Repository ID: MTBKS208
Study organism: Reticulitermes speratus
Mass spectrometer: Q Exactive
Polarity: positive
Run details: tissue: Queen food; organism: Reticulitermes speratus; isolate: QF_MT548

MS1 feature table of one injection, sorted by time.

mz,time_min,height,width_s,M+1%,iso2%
794.7250,45.91,2.8e4,10,-,-
614.4839,45.98,3.0e4,77,-,-
379.0136,45.98,2.6e4,20,-,-
820.7397,46.01,2.8e4,18,-,-
304.3071,46.06,8.4e4,22,-,-
378.9778,46.06,2.6e4,10,-,-
626.2353,46.09,2.4e4,110,-,-
569.9064,46.12,1.2e5,5,25,86
593.8100,46.12,1.1e5,5,30,23
513.8425,46.12,1.0e5,5,-,-
597.8046,46.12,9.4e4,5,-,-
527.8595,46.12,7.7e4,6,-,-
615.9118,46.12,7.2e4,5,-,-
633.9582,46.12,7.1e4,5,-,-
530.9036,46.12,7.0e4,5,-,-
553.8583,46.12,5.3e4,6,-,-
581.8307,46.12,5.2e4,6,-,-
511.8726,46.12,4.9e4,6,-,-
487.8721,46.12,4.4e4,5,-,-
468.8455,46.12,4.4e4,14,-,-
427.8148,46.12,4.2e4,14,-,-
601.7402,46.12,4.0e4,6,-,-
304.1843,46.14,5.0e4,16,-,-
304.2026,46.17,5.2e4,13,-,-
446.8880,46.17,2.4e4,67,-,-
307.8373,46.17,2.3e4,77,-,-
304.2926,46.20,4.0e4,16,-,-
446.1207,46.20,2.6e4,30,-,-
275.8898,46.23,5.8e4,485,-,-
430.2436,46.25,6.5e4,47,-,-
287.2083,46.25,4.4e4,11,-,-
281.2473,46.25,2.5e4,345,-,-
316.9413,46.25,2.3e4,188,-,-
384.8454,46.28,2.3e4,92,-,-
259.9154,46.30,4.4e4,451,-,-
423.2751,46.33,2.7e4,25,-,-
359.8507,46.38,5.7e4,318,-,-
304.2871,46.38,3.1e4,35,-,-
375.8250,46.38,2.8e4,107,-,-
316.8573,46.38,2.5e4,60,-,-
304.2972,46.41,8.1e4,41,-,-
898.7868,46.41,3.2e4,9,-,-
260.1858,46.41,2.3e4,32,-,-
919.7158,46.44,2.6e4,7,-,-
304.1884,46.58,8.5e4,15,-,-
304.3129,46.58,6.1e4,6,-,-
538.1438,46.58,2.3e4,69,-,-
304.3185,46.69,3.0e4,19,-,-
908.2592,46.69,2.8e4,167,-,-
287.2431,46.69,2.4e4,29,-,-
310.2070,46.71,2.6e4,254,-,-
304.3021,46.75,9.5e4,69,-,-
341.1722,46.75,3.7e4,50,-,-
304.2820,46.78,4.6e4,53,-,-
304.1924,46.81,8.2e4,61,-,-
299.1852,46.81,2.3e4,52,-,-
304.2989,46.84,5.7e4,19,-,-
335.2212,46.84,2.3e4,84,-,-
796.7395,46.86,2.9e4,6,-,-
822.7544,46.89,3.7e4,14,73,-
869.6997,46.92,7.1e4,10,-,-
606.6553,46.92,6.9e4,7,-,-
843.6842,46.92,3.1e4,16,-,-
571.9054,46.95,8.7e4,7,-,-
848.7710,46.95,7.7e4,10,77,-
513.8428,46.95,6.4e4,7,-,-
378.9778,46.95,2.9e4,12,-,-
537.7471,46.98,3.1e4,7,-,-
344.2275,46.98,2.6e4,33,-,-
304.2769,47.01,6.7e4,320,-,-
511.3278,47.01,3.3e4,43,-,-
282.2789,47.01,2.4e4,37,-,-
236.2218,47.01,2.3e4,28,-,-
290.2308,47.03,2.9e4,55,-,-
373.1209,47.03,2.5e4,32,-,-
484.7808,47.07,2.4e4,32,-,-
874.7860,47.11,7.6e4,10,56,-
895.7159,47.11,4.6e4,10,50,-
304.2718,47.14,1.1e5,458,-,-
900.8020,47.14,1.1e5,7,72,-
921.7308,47.14,5.7e4,9,86,-
287.2430,47.14,2.7e4,47,-,-
702.5363,47.14,2.5e4,96,-,-
265.1954,47.14,2.4e4,99,-,-
304.1935,47.22,8.1e4,15,-,-
259.1538,47.22,2.3e4,32,-,-
446.1209,47.24,2.3e4,48,-,-
593.8102,47.28,8.4e4,8,-,-
287.2083,47.28,4.3e4,50,-,-
569.9062,47.30,1.2e5,8,-,-
571.9054,47.30,9.2e4,8,-,-
513.8430,47.30,9.0e4,8,-,-
615.9117,47.30,8.1e4,7,-,-
527.8593,47.30,7.8e4,8,-,-
597.8047,47.30,7.4e4,8,-,-
577.8359,47.30,7.3e4,7,-,-
511.8724,47.30,6.0e4,8,-,-
553.8588,47.30,5.7e4,8,56,-
451.8145,47.30,5.6e4,7,-,-
633.9584,47.30,5.4e4,7,-,-
537.7462,47.30,4.7e4,8,-,-
472.8405,47.30,4.5e4,7,-,-
581.8301,47.30,4.4e4,8,-,-
427.8146,47.30,4.4e4,8,-,-
494.7496,47.30,3.7e4,7,-,-
601.7401,47.30,3.1e4,8,-,-
535.8253,47.30,3.0e4,8,-,-
304.1995,47.34,6.0e4,14,-,-
304.2922,47.34,4.5e4,22,-,-
377.8457,47.34,2.5e4,101,-,-
361.9127,47.34,2.3e4,13,-,-
256.2633,47.36,2.4e4,18,-,-
658.5104,47.42,3.0e4,69,-,-
274.1650,47.42,2.4e4,17,-,-
465.1447,47.45,3.0e4,17,-,-
361.8716,47.45,2.5e4,216,-,-
318.1913,47.49,3.4e4,36,-,-
305.2688,47.51,3.9e4,108,-,-
304.2021,47.53,4.4e4,15,-,-
304.2876,47.53,3.5e4,29,-,-
527.8591,47.64,1.3e5,7,-,-
530.9033,47.64,1.3e5,11,-,-
615.9116,47.64,1.2e5,5,-,-
550.8754,47.64,1.2e5,5,-,-
553.8588,47.64,1.1e5,5,30,-
597.8043,47.64,9.0e4,5,-,-
304.1888,47.64,8.7e4,10,-,-
633.9577,47.64,7.6e4,6,-,-
468.8458,47.64,6.6e4,5,-,-
533.7525,47.64,6.1e4,5,-,-
601.7403,47.64,5.3e4,11,-,-
321.2058,47.64,5.2e4,44,-,-
537.7472,47.64,5.1e4,5,-,-
484.8979,47.64,5.1e4,6,-,-
595.8094,47.64,4.7e4,8,-,-
562.7366,47.64,4.6e4,15,-,-
378.9779,47.64,4.0e4,32,-,-
478.7756,47.64,4.0e4,11,-,-
531.8536,47.64,3.6e4,5,-,-
528.9057,47.64,3.3e4,11,-,-
496.7450,47.64,3.1e4,11,-,-
554.8072,47.64,2.9e4,11,-,-
537.8079,47.64,2.8e4,11,-,-
466.8503,47.64,2.8e4,11,-,-
513.8678,47.64,2.7e4,10,-,-
410.7876,47.64,2.3e4,11,-,-
304.1827,47.77,4.1e4,13,-,-
304.3106,47.79,7.9e4,7,-,-
850.7870,47.79,5.6e4,7,42,-
374.3266,47.79,2.6e4,67,-,-
871.7158,47.79,2.3e4,6,-,-
897.7311,47.81,1.4e5,7,56,21
304.1945,47.81,9.4e4,16,-,-
304.2973,47.81,7.3e4,22,-,-
287.1722,47.81,2.3e4,9,-,-
480.1573,47.81,2.3e4,23,-,-
923.7475,47.84,1.1e5,6,59,19
305.2359,47.86,3.2e4,22,-,-
446.0070,47.86,2.7e4,177,-,-
281.1416,47.89,2.6e4,24,-,-
470.8455,47.96,8.1e4,9,-,-
574.9032,47.96,8.0e4,9,-,-
342.2636,47.96,2.7e4,10,-,-
304.3050,47.99,9.2e4,41,19,-
304.2927,48.02,3.6e4,31,-,-
350.3267,48.02,2.6e4,78,-,-
304.1987,48.07,6.3e4,10,-,-
231.1591,48.07,4.0e4,323,-,-
304.2820,48.10,4.3e4,37,-,-
287.2737,48.10,2.5e4,26,-,-
287.1668,48.10,2.4e4,13,-,-
569.9061,48.12,1.2e5,8,32,-
562.7370,48.12,2.8e4,20,-,-
484.8979,48.12,2.5e4,17,-,-
470.8456,48.14,1.1e5,8,-,-
527.8594,48.14,9.4e4,8,-,-
304.1882,48.14,9.2e4,13,-,-
597.8046,48.14,8.8e4,8,-,-
513.8429,48.14,8.6e4,8,-,-
530.9034,48.14,8.5e4,7,-,-
615.9118,48.14,8.0e4,8,-,-
593.8106,48.14,7.5e4,8,-,-
550.8749,48.14,7.3e4,6,-,-
633.9581,48.14,6.9e4,11,-,-
451.8144,48.14,6.1e4,5,-,-
553.8590,48.14,6.0e4,19,-,-
511.8722,48.14,5.8e4,21,-,-
537.7471,48.14,5.3e4,9,-,-
577.8358,48.14,5.2e4,7,-,-
581.8300,48.14,4.9e4,19,-,-
532.8990,48.14,4.5e4,6,-,-
378.9778,48.14,4.2e4,15,-,-
468.8460,48.14,4.1e4,9,-,-
554.8696,48.14,4.0e4,6,-,-
472.8412,48.14,3.8e4,6,-,-
379.0135,48.14,3.6e4,13,-,-
494.7496,48.14,3.4e4,18,-,-
304.2035,48.14,3.4e4,24,-,-
531.8532,48.14,3.2e4,17,-,-
344.2275,48.14,2.4e4,55,-,-
336.2380,48.17,4.0e4,42,-,-
304.2248,48.29,6.5e4,111,-,-
375.8250,48.29,2.5e4,24,-,-
305.2359,48.32,3.1e4,25,-,-
290.2310,48.32,2.5e4,47,-,-
442.7964,48.35,3.0e4,55,-,-
304.3183,48.35,2.4e4,24,-,-
304.2872,48.40,2.8e4,10,-,-
378.0197,48.40,2.4e4,100,-,-
304.1949,48.42,8.5e4,44,-,-
555.8540,48.42,6.5e4,8,-,-
571.9057,48.42,5.0e4,7,-,-
513.8427,48.42,4.6e4,9,-,-
378.9777,48.42,3.0e4,8,-,-
530.9034,48.42,2.7e4,8,-,-
597.8045,48.45,3.0e4,8,-,-
287.1676,48.45,2.5e4,38,-,-
593.8106,48.45,2.3e4,7,-,-
304.1889,48.48,8.5e4,23,-,-
304.2045,48.48,2.9e4,11,-,-
340.0630,48.48,2.3e4,30,-,-
304.2980,48.51,8.1e4,9,-,-
287.1719,48.51,2.3e4,25,-,-
281.8343,48.53,2.5e4,51,-,-
304.3035,48.59,1.0e5,18,20,-
361.9126,48.59,2.4e4,21,-,-
904.8333,48.61,4.6e4,11,55,-
344.0344,48.61,3.6e4,172,-,-
237.1638,48.68,4.2e4,171,-,-
304.2977,48.71,6.2e4,13,-,-
907.2604,48.77,3.3e4,36,-,-
304.3098,48.80,6.6e4,11,-,-
571.9055,48.80,5.8e4,9,-,-
447.3471,48.83,3.2e4,62,-,-
315.2526,48.88,2.3e4,66,-,-
334.2219,48.91,2.4e4,151,-,-
287.2083,48.96,5.1e4,133,-,-
287.2383,48.98,6.9e4,1134,-,-
304.2769,49.03,5.8e4,27,-,-
413.2662,49.06,5.6e4,75,-,-
310.2070,49.08,2.7e4,51,-,-
304.1993,49.17,7.6e4,29,-,-
387.1365,49.17,2.7e4,44,-,-
608.3862,49.20,2.3e4,44,-,-
304.2969,49.25,5.0e4,11,-,-
908.2591,49.25,2.5e4,98,-,-
304.1795,49.33,5.9e4,8,-,-
304.2869,49.36,2.8e4,23,-,-
400.3058,49.36,2.4e4,100,-,-
313.1434,49.44,3.4e4,71,-,-
350.3266,49.51,2.5e4,50,-,-
229.1798,49.59,3.3e4,38,-,-
304.3177,49.64,3.2e4,20,-,-
513.8431,49.64,2.9e4,11,-,-
287.2005,49.64,2.6e4,25,-,-
304.2023,49.68,4.3e4,13,-,-
569.9061,49.68,3.3e4,33,-,-
304.2869,49.68,3.3e4,14,-,-
597.8045,49.68,2.6e4,12,-,-
304.1844,49.75,3.5e4,11,-,-
283.2631,49.80,3.2e4,14,-,-
304.1893,49.83,8.0e4,11,-,-
249.1848,49.83,4.3e4,91,-,-
360.3107,49.83,2.4e4,103,-,-
287.1675,49.83,2.4e4,61,-,-
658.5106,49.86,3.3e4,14,-,-
374.3265,49.86,2.7e4,64,-,-
746.5630,49.86,2.3e4,70,-,-
310.2069,49.88,2.4e4,10,-,-
304.1983,49.91,9.1e4,16,-,-
330.0084,49.91,5.0e4,838,-,-
287.2083,49.91,3.9e4,11,-,-
467.8025,49.98,2.5e4,14,-,-
304.3120,50.01,6.6e4,55,-,-
304.2924,50.07,4.3e4,28,-,-
569.9061,50.09,1.4e5,9,-,-
571.9054,50.09,1.3e5,7,-,-
513.8433,50.09,1.2e5,7,-,-
530.9032,50.09,1.0e5,9,-,-
470.8453,50.09,9.3e4,7,-,-
304.3051,50.09,8.4e4,36,-,-
633.9583,50.09,7.5e4,9,-,-
527.8591,50.09,6.0e4,7,-,-
537.7471,50.09,5.8e4,9,-,-
615.9118,50.09,5.2e4,9,-,-
468.8453,50.09,5.0e4,5,-,-
378.9779,50.09,4.7e4,15,-,-
531.8536,50.09,4.5e4,7,-,-
530.8707,50.09,3.7e4,9,-,-
532.8989,50.09,3.2e4,10,-,-
553.8587,50.09,2.7e4,10,-,-
494.7494,50.09,2.6e4,9,-,-
287.2083,50.16,4.2e4,12,-,-
291.2319,50.21,2.3e4,201,-,-
302.1965,50.24,2.4e4,64,-,-
393.0656,50.27,2.7e4,8,-,-
287.2431,50.27,2.5e4,35,-,-
290.2312,50.32,2.3e4,79,-,-
304.2874,50.34,3.1e4,19,-,-
361.8716,50.34,2.9e4,51,-,-
322.2489,50.34,2.3e4,103,-,-
287.2720,50.37,2.6e4,10,-,-
285.2211,50.37,2.5e4,6,-,-
316.2845,50.39,2.3e4,21,-,-
304.2011,50.42,3.9e4,15,-,-
287.2004,50.42,3.8e4,55,-,-
281.1657,50.44,2.9e4,37,-,-
513.8431,50.48,1.3e5,9,-,-
470.8456,50.48,1.2e5,11,-,-
379.0137,50.48,1.2e5,7,-,-
597.8043,50.48,1.1e5,9,-,-
633.9580,50.48,1.0e5,6,-,-
593.8102,50.48,1.0e5,11,-,-
530.9032,50.48,9.7e4,11,-,-
527.8590,50.48,9.2e4,12,-,-
581.8308,50.48,7.9e4,11,-,-
615.9118,50.48,7.9e4,11,-,-
550.8752,50.48,7.2e4,12,-,-
577.8361,50.48,7.0e4,14,-,-
378.9778,50.48,6.1e4,9,-,-
511.8721,50.48,5.7e4,12,-,-
532.8992,50.48,4.8e4,12,-,-
467.8488,50.48,4.7e4,12,-,-
468.8458,50.48,4.5e4,10,-,-
530.8699,50.48,4.3e4,12,-,-
554.8693,50.48,4.3e4,11,-,-
531.8541,50.48,4.3e4,18,-,-
487.8719,50.48,4.2e4,12,-,-
533.7525,50.48,4.1e4,12,-,-
377.8457,50.48,4.1e4,9,-,-
511.8478,50.48,3.7e4,12,-,-
472.8408,50.48,3.4e4,11,-,-
258.1703,50.48,3.0e4,51,-,-
484.8979,50.48,2.9e4,14,-,-
451.8145,50.48,2.7e4,18,-,-
363.9677,50.48,2.6e4,26,-,-
253.2160,50.48,2.4e4,337,-,-
276.1210,50.48,2.4e4,131,-,-
553.8589,50.51,6.5e4,11,-,-
537.7470,50.51,6.0e4,12,-,-
461.9810,50.51,2.3e4,85,-,-
304.1830,50.54,4.4e4,15,-,-
304.1888,50.57,7.2e4,30,-,-
287.2083,50.60,5.3e4,35,-,-
252.2170,50.60,3.9e4,174,-,-
614.4841,50.64,4.5e4,43,-,-
702.5366,50.64,3.2e4,41,-,-
389.1118,50.64,2.5e4,346,-,-
304.2872,50.67,2.7e4,19,-,-
287.2431,50.67,2.7e4,12,-,-
304.1920,50.72,8.6e4,50,-,-
287.2704,50.72,2.6e4,26,-,-
467.3012,50.72,2.5e4,37,-,-
446.1207,50.75,2.3e4,242,-,-
305.2359,50.77,3.8e4,128,-,-
239.1431,50.83,7.4e4,895,-,-
555.8541,50.83,5.7e4,5,-,-
571.9055,50.83,3.6e4,11,-,-
470.8459,50.83,2.4e4,11,-,-
300.2024,50.83,2.3e4,50,-,-
342.2639,50.83,2.3e4,38,-,-
304.3172,50.86,3.2e4,34,-,-
304.1821,50.88,4.3e4,13,-,-
344.2877,50.88,2.3e4,14,-,-
746.5627,50.91,2.7e4,20,-,-
570.4579,50.93,3.8e4,28,-,-
373.1209,50.93,2.6e4,51,-,-
290.2313,50.93,2.4e4,212,-,-
369.1253,50.96,2.8e4,83,-,-
304.2974,50.98,8.1e4,15,-,-
350.3266,51.03,2.4e4,39,-,-
287.2003,51.16,2.6e4,10,-,-
538.1434,51.19,2.6e4,26,-,-
304.3052,51.26,1.0e5,23,-,-
287.2759,51.26,2.9e4,50,-,-
287.2083,51.31,4.5e4,30,-,-
304.2868,51.31,2.9e4,34,-,-
304.1953,51.33,1.3e5,12,-,-
304.2939,51.33,1.0e5,12,-,-
287.1722,51.33,2.9e4,37,-,-
555.8536,51.39,1.1e5,8,-,-
513.8426,51.39,5.7e4,8,-,-
593.8106,51.39,3.3e4,12,-,-
530.9039,51.39,2.5e4,8,-,-
287.2430,51.41,2.4e4,45,-,-
305.2359,51.44,3.2e4,16,-,-
287.2005,51.44,2.5e4,11,-,-
283.2256,51.47,3.6e4,360,-,-
251.0000,51.47,3.5e4,50,-,-
246.1701,51.50,6.4e4,859,-,-
232.1543,51.50,4.5e4,55,-,-
304.3230,51.50,2.3e4,14,-,-
384.3471,51.52,3.2e4,63,-,-
702.5363,51.52,2.3e4,37,-,-
389.0953,51.52,2.3e4,69,-,-
304.2820,51.57,4.7e4,160,-,-
908.2594,51.57,2.6e4,81,-,-
304.1989,51.62,6.1e4,12,-,-
556.8556,51.62,2.3e4,11,-,-
304.1942,51.64,1.1e5,20,-,-
